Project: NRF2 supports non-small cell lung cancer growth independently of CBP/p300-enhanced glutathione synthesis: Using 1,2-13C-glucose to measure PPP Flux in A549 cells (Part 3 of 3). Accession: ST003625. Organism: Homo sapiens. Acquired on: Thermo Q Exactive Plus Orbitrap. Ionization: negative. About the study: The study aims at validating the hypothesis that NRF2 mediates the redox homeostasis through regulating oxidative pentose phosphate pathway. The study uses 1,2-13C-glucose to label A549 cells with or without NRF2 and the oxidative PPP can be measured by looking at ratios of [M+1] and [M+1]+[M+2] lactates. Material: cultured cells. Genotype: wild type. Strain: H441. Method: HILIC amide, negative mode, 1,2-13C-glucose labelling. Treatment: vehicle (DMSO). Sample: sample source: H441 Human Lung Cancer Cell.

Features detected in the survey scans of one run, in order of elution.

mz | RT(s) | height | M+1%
255.033 | 61 | 3.4e5 | -
165.040 | 61 | 3.9e6 | 4
225.062 | 61 | 9.5e5 | -
132.867 | 61 | 4.8e5 | -
166.040 | 61 | 4.1e5 | -
199.007 | 62 | 3.0e6 | 10
159.065 | 62 | 2.8e6 | -
134.046 | 62 | 1.6e6 | 12
137.023 | 62 | 5.0e5 | -
315.229 | 62 | 3.3e5 | 23
148.906 | 62 | 5.2e5 | -
248.080 | 62 | 6.0e5 | -
141.016 | 62 | 5.1e6 | -
116.928 | 62 | 3.3e6 | -
82.953 | 63 | 2.8e6 | -
418.256 | 63 | 1.3e6 | 21
415.282 | 63 | 1.3e6 | 24
447.135 | 63 | 1.1e6 | 20
121.028 | 63 | 9.5e5 | 8
106.040 | 63 | 4.0e5 | -
391.237 | 63 | 3.9e5 | 25
109.040 | 63 | 2.0e6 | 6
187.952 | 63 | 1.6e6 | 5
293.176 | 63 | 1.2e6 | 20
84.950 | 63 | 1.1e6 | -
153.981 | 63 | 9.7e5 | -
122.035 | 63 | 4.4e5 | -
221.129 | 63 | 3.7e5 | -
136.051 | 63 | 3.7e5 | -
242.150 | 63 | 3.1e5 | -
99.019 | 63 | 2.7e6 | -
200.049 | 64 | 7.4e5 | 16
228.045 | 64 | 5.3e5 | 12
174.022 | 64 | 1.1e6 | -
325.007 | 64 | 3.5e5 | -
61.987 | 64 | 4.9e6 | -
157.123 | 64 | 2.4e6 | 9
95.024 | 64 | 1.0e6 | -
84.008 | 64 | 9.6e5 | -
96.959 | 64 | 8.5e5 | -
167.931 | 64 | 5.4e5 | -
82.953 | 64 | 3.5e6 | -
85.003 | 64 | 5.3e5 | -
180.033 | 64 | 4.0e5 | -
123.055 | 64 | 3.8e5 | -
84.950 | 65 | 1.3e6 | -
125.899 | 65 | 9.0e5 | -
143.107 | 65 | 5.2e5 | -
127.050 | 65 | 3.7e5 | -
123.901 | 65 | 2.5e6 | -
119.016 | 65 | 6.9e5 | -
194.082 | 65 | 6.3e5 | 13
143.070 | 65 | 4.8e5 | -
110.975 | 66 | 1.2e6 | -
589.383 | 66 | 5.3e5 | 27
97.040 | 66 | 3.2e6 | 6
297.147 | 66 | 4.6e5 | -
231.943 | 67 | 3.8e5 | -
170.118 | 67 | 1.1e6 | 13
401.266 | 67 | 3.3e6 | 22
204.981 | 67 | 2.3e6 | 9
98.024 | 67 | 6.4e5 | -
289.959 | 67 | 4.6e5 | -
209.949 | 67 | 4.3e5 | -
115.920 | 67 | 4.1e5 | -
249.100 | 67 | 3.2e5 | -
115.003 | 67 | 3.8e6 | 8
134.894 | 67 | 1.4e6 | -
71.013 | 67 | 8.2e5 | -
128.941 | 67 | 6.1e5 | -
453.228 | 67 | 4.3e5 | 25
136.891 | 67 | 4.1e5 | -
161.913 | 68 | 3.4e6 | -
319.126 | 68 | 5.5e5 | -
243.899 | 68 | 4.3e5 | -
85.028 | 68 | 4.2e5 | -
256.130 | 68 | 3.1e5 | -
353.049 | 68 | 2.5e6 | 21
110.975 | 68 | 1.7e6 | -
129.018 | 68 | 1.3e6 | 10
182.045 | 68 | 1.0e6 | 11
248.894 | 68 | 5.9e5 | -
157.941 | 68 | 5.8e5 | -
562.874 | 68 | 5.5e5 | -
291.041 | 68 | 5.0e5 | -
162.913 | 68 | 3.8e5 | -
200.129 | 68 | 3.3e5 | -
250.892 | 68 | 3.0e5 | -
69.008 | 68 | 8.3e5 | -
196.062 | 68 | 6.3e5 | -
213.124 | 68 | 1.6e6 | 14
387.250 | 68 | 5.2e5 | 27
406.258 | 68 | 3.7e5 | 27
390.225 | 69 | 3.7e6 | 17
68.013 | 69 | 2.7e6 | -
431.251 | 69 | 3.5e5 | -
123.901 | 69 | 2.4e6 | -
115.003 | 70 | 1.9e6 | -
818.593 | 70 | 5.2e5 | 51
575.367 | 70 | 3.8e6 | 29
256.119 | 70 | 1.6e6 | 15
408.235 | 70 | 4.8e5 | 21
150.920 | 70 | 4.6e5 | -
117.045 | 70 | 4.6e5 | -
349.252 | 70 | 3.1e5 | -
123.046 | 70 | 1.3e6 | 5
560.876 | 70 | 1.2e6 | -
125.899 | 70 | 1.0e6 | -
217.988 | 70 | 4.1e5 | -
68.013 | 71 | 4.6e6 | -
447.247 | 71 | 2.1e6 | 21
447.283 | 71 | 8.6e5 | 18
790.562 | 71 | 4.1e5 | 46
577.383 | 71 | 3.7e5 | -
376.209 | 71 | 4.2e5 | -
65.013 | 71 | 2.3e6 | -
561.351 | 71 | 8.2e5 | 29
95.951 | 71 | 7.3e5 | -
101.060 | 71 | 5.2e5 | -
112.954 | 71 | 4.5e5 | -
418.220 | 72 | 5.0e5 | 19
263.046 | 72 | 4.0e5 | -
764.547 | 72 | 3.3e5 | 62
141.016 | 72 | 4.0e6 | -
285.126 | 72 | 2.9e6 | 17
348.122 | 72 | 9.1e5 | 17
171.102 | 72 | 6.9e5 | 10
265.075 | 72 | 5.7e5 | -
237.062 | 72 | 4.0e5 | -
433.267 | 73 | 1.5e6 | 17
148.906 | 73 | 4.9e5 | -
185.118 | 73 | 4.5e5 | -
267.091 | 73 | 6.1e5 | -
154.993 | 73 | 3.8e5 | -
183.066 | 73 | 3.4e5 | -
463.277 | 73 | 4.4e5 | 20
392.241 | 73 | 1.8e6 | 16
173.118 | 73 | 1.8e6 | 7
396.087 | 73 | 1.4e6 | 23
133.991 | 73 | 8.8e5 | -
94.994 | 73 | 7.4e5 | -
171.957 | 73 | 6.0e5 | -
115.039 | 74 | 3.6e6 | 5
289.102 | 74 | 2.6e6 | 16
199.145 | 74 | 2.4e6 | 11
242.176 | 74 | 2.3e6 | 15
297.135 | 74 | 1.8e6 | 16
619.393 | 74 | 1.3e6 | 28
83.024 | 74 | 1.2e6 | -
357.156 | 74 | 1.1e6 | 18
556.397 | 74 | 1.0e6 | 43
348.870 | 74 | 8.7e5 | -
389.266 | 74 | 6.9e5 | -
262.141 | 74 | 5.0e5 | -
185.045 | 74 | 3.4e5 | -
181.134 | 74 | 3.3e5 | -
164.028 | 74 | 3.3e5 | -
208.018 | 74 | 3.2e5 | -
245.151 | 74 | 1.5e6 | 13
761.583 | 74 | 1.2e6 | 43
346.872 | 74 | 1.1e6 | -
528.274 | 74 | 6.0e5 | 30
127.896 | 74 | 5.5e5 | -
223.798 | 74 | 4.5e5 | -
462.283 | 74 | 3.6e5 | -
255.114 | 74 | 3.3e5 | -
221.800 | 74 | 3.2e5 | -
180.066 | 74 | 3.1e5 | -
121.040 | 74 | 7.7e5 | -
573.351 | 74 | 5.5e5 | 24
510.355 | 74 | 5.1e5 | 43
157.086 | 74 | 3.8e5 | -
385.271 | 74 | 3.0e5 | -
123.901 | 74 | 3.4e6 | -
307.112 | 74 | 1.7e6 | 18
125.899 | 74 | 1.5e6 | -
419.252 | 74 | 1.4e6 | 19
321.142 | 74 | 6.8e5 | 14
448.267 | 74 | 5.4e5 | -
370.108 | 75 | 1.0e6 | 21
134.894 | 75 | 9.4e5 | -
449.262 | 75 | 6.7e5 | 19
422.252 | 75 | 3.2e5 | -
136.891 | 75 | 3.1e5 | -
605.377 | 75 | 8.5e5 | 29
425.124 | 75 | 3.8e5 | 25
436.284 | 75 | 3.2e5 | -
123.901 | 75 | 3.1e6 | -
116.927 | 75 | 2.0e6 | -
187.061 | 75 | 1.9e6 | -
122.975 | 75 | 1.0e6 | -
132.867 | 75 | 5.5e5 | -
330.032 | 75 | 3.2e5 | -
134.046 | 76 | 1.8e6 | -
554.347 | 76 | 4.5e5 | 24
214.108 | 76 | 1.7e6 | 12
408.164 | 76 | 4.2e5 | -
134.864 | 76 | 3.1e5 | -
125.060 | 76 | 5.0e5 | -
148.906 | 76 | 4.5e5 | -
542.382 | 76 | 1.1e6 | 37
186.113 | 77 | 6.0e5 | -
119.034 | 77 | 3.8e5 | -
61.017 | 77 | 5.0e6 | -
122.975 | 78 | 1.6e6 | -
372.259 | 78 | 1.3e6 | 15
127.000 | 78 | 9.4e5 | -
434.251 | 78 | 2.1e6 | 21
172.957 | 78 | 6.1e5 | -
87.008 | 78 | 3.7e5 | -
65.013 | 79 | 1.9e6 | -
122.975 | 79 | 1.7e6 | -
194.905 | 79 | 4.5e5 | -
181.014 | 79 | 3.7e5 | -
95.951 | 79 | 3.1e5 | -
116.927 | 79 | 3.1e6 | -
136.990 | 79 | 4.4e5 | -
339.229 | 79 | 3.7e5 | 21
208.934 | 79 | 3.2e5 | -
173.045 | 79 | 8.5e5 | -
84.950 | 80 | 3.0e5 | -
80.916 | 80 | 4.5e6 | -
140.985 | 80 | 4.7e5 | -
252.884 | 81 | 4.4e5 | -
165.894 | 81 | 1.1e6 | -
163.896 | 81 | 1.1e6 | -
258.782 | 81 | 1.0e6 | -
254.882 | 81 | 4.5e5 | -
249.100 | 81 | 3.1e5 | -
127.001 | 81 | 8.0e5 | -
256.784 | 81 | 6.4e5 | -
260.781 | 82 | 6.3e5 | -
65.013 | 82 | 2.3e6 | -
171.847 | 82 | 1.4e6 | -
167.851 | 83 | 3.1e6 | -
169.849 | 83 | 4.3e6 | -
392.820 | 83 | 1.7e6 | -
390.822 | 83 | 1.3e6 | -
222.765 | 83 | 7.7e5 | -
394.818 | 83 | 5.8e5 | -
146.907 | 83 | 5.3e5 | -
269.249 | 84 | 3.7e5 | -
134.046 | 84 | 1.6e6 | -
112.998 | 84 | 1.0e6 | -
311.698 | 84 | 3.5e5 | -
65.013 | 84 | 1.9e6 | -
146.907 | 84 | 5.0e5 | -
313.696 | 84 | 4.4e5 | -
61.017 | 84 | 4.9e6 | -
224.763 | 85 | 5.1e5 | -
135.970 | 85 | 6.0e5 | -
184.822 | 86 | 9.4e5 | -
180.826 | 86 | 1.0e6 | -
155.001 | 86 | 1.8e6 | -
452.185 | 86 | 8.8e5 | -
453.180 | 87 | 3.7e6 | 22
168.998 | 87 | 5.8e5 | -
303.681 | 87 | 6.3e5 | -
451.182 | 87 | 3.9e6 | -
182.824 | 87 | 1.9e6 | -
305.679 | 87 | 3.5e5 | -
116.927 | 88 | 1.6e6 | -
389.037 | 88 | 3.9e5 | -
387.039 | 88 | 3.4e5 | -
303.887 | 88 | 3.4e5 | -
301.683 | 89 | 5.0e5 | -
301.889 | 89 | 3.9e5 | -
179.844 | 89 | 5.4e5 | -
178.843 | 89 | 4.4e6 | -
180.841 | 89 | 4.4e6 | -
181.842 | 90 | 5.3e5 | -
146.907 | 90 | 4.0e5 | -
248.846 | 90 | 3.4e5 | -
214.144 | 90 | 1.9e6 | 12
156.990 | 90 | 5.6e5 | -
61.017 | 90 | 4.6e6 | -
65.013 | 91 | 2.2e6 | 4
99.044 | 91 | 6.6e5 | -
136.891 | 91 | 3.7e5 | -
134.894 | 91 | 1.1e6 | -
61.987 | 93 | 3.8e6 | -
127.000 | 93 | 8.9e5 | -
87.044 | 94 | 9.8e5 | -
119.016 | 94 | 7.9e5 | -
166.050 | 95 | 3.8e6 | 8
249.101 | 95 | 3.1e5 | -
133.041 | 95 | 3.3e5 | -
157.050 | 95 | 3.3e5 | -
111.019 | 96 | 1.0e6 | -
172.957 | 96 | 5.4e5 | -
122.975 | 96 | 1.8e6 | -
112.984 | 96 | 6.2e5 | 11
134.046 | 96 | 1.5e6 | -
131.034 | 96 | 7.8e5 | -
65.013 | 97 | 2.1e6 | -
122.975 | 97 | 1.8e6 | -
87.008 | 97 | 1.0e6 | -
357.240 | 97 | 8.3e5 | 24
125.899 | 97 | 4.3e5 | -
89.051 | 97 | 3.8e5 | -
115.014 | 97 | 1.1e6 | -
123.901 | 98 | 1.1e6 | -
156.040 | 98 | 4.7e5 | -
65.013 | 99 | 2.1e6 | -
87.008 | 99 | 2.6e6 | -
181.014 | 99 | 7.0e5 | 11
61.017 | 100 | 4.6e6 | -
87.008 | 100 | 2.8e6 | -
116.933 | 100 | 2.6e6 | -
146.965 | 100 | 2.5e6 | -
84.008 | 101 | 4.6e5 | -
137.986 | 101 | 4.9e5 | -
89.014 | 102 | 2.3e6 | -
125.899 | 102 | 4.2e5 | -
116.933 | 103 | 2.4e6 | -
122.975 | 103 | 1.6e6 | 3
174.996 | 103 | 5.8e5 | -
201.132 | 103 | 4.3e5 | -
200.129 | 104 | 4.1e6 | -
116.933 | 104 | 2.4e6 | -
101.023 | 104 | 3.0e5 | -
61.017 | 104 | 4.6e6 | -
94.980 | 104 | 4.4e6 | -
89.014 | 104 | 2.6e6 | -
87.008 | 104 | 3.2e6 | -
123.901 | 104 | 1.1e6 | -
147.946 | 104 | 3.8e5 | -
249.100 | 104 | 3.3e5 | -
65.013 | 105 | 1.9e6 | -
134.046 | 105 | 1.2e6 | -
125.899 | 106 | 4.1e5 | -
89.014 | 106 | 3.3e6 | -
116.933 | 106 | 2.3e6 | 3
168.066 | 106 | 1.2e6 | 9
146.907 | 106 | 6.3e5 | -
87.008 | 106 | 4.2e6 | -
87.044 | 107 | 8.6e5 | -
171.065 | 107 | 3.5e5 | -
125.899 | 107 | 3.2e5 | -
192.066 | 107 | 2.4e6 | -
134.864 | 107 | 3.3e5 | -
134.046 | 108 | 1.2e6 | -
200.016 | 108 | 5.0e5 | -
87.008 | 108 | 4.4e6 | -
132.867 | 108 | 5.1e5 | -
117.928 | 109 | 1.2e6 | -
125.899 | 109 | 3.5e5 | -
148.906 | 109 | 3.2e5 | -
87.008 | 109 | 4.7e6 | -
89.014 | 110 | 4.1e6 | -
117.928 | 110 | 1.4e6 | 9
114.933 | 110 | 6.8e5 | -
179.958 | 110 | 3.7e5 | -
87.008 | 110 | 5.0e6 | -
118.926 | 110 | 3.7e5 | -
316.035 | 110 | 3.0e5 | -
203.026 | 111 | 2.0e6 | -
136.891 | 111 | 6.8e5 | -
291.992 | 111 | 3.8e5 | -
116.933 | 111 | 2.5e6 | -
134.894 | 111 | 2.1e6 | -
65.013 | 111 | 2.0e6 | -
172.021 | 111 | 6.0e5 | -
202.023 | 111 | 4.1e5 | -
122.975 | 112 | 1.7e6 | -
401.078 | 112 | 8.5e5 | 21
236.953 | 112 | 6.1e5 | -
99.008 | 112 | 5.3e5 | -
158.938 | 112 | 7.8e5 | -
65.013 | 112 | 2.0e6 | -
125.899 | 112 | 4.1e5 | -
194.905 | 112 | 2.9e6 | -
176.038 | 112 | 1.2e6 | -
195.905 | 112 | 4.7e5 | -
249.100 | 112 | 3.5e5 | -
216.853 | 112 | 3.3e5 | -
123.901 | 114 | 1.2e6 | -
161.935 | 114 | 6.9e5 | -
87.008 | 114 | 5.1e6 | -
141.016 | 114 | 4.5e6 | -
89.014 | 114 | 4.3e6 | -
61.987 | 114 | 3.3e6 | -
238.913 | 114 | 6.0e5 | -
92.022 | 115 | 4.1e5 | -
427.256 | 115 | 5.3e5 | -
141.016 | 116 | 4.3e6 | -
481.223 | 116 | 4.3e5 | -
89.014 | 116 | 4.3e6 | -
89.990 | 116 | 4.1e5 | -
420.236 | 116 | 5.1e6 | 22
122.975 | 116 | 1.8e6 | -
457.165 | 116 | 1.4e6 | 33
455.235 | 116 | 3.1e5 | -
79.956 | 117 | 4.0e5 | -
88.011 | 117 | 3.6e5 | -
98.024 | 117 | 8.0e5 | 10
90.045 | 117 | 4.1e5 | -
137.035 | 117 | 3.5e5 | -
233.103 | 117 | 3.6e6 | 13
277.110 | 117 | 3.5e5 | -
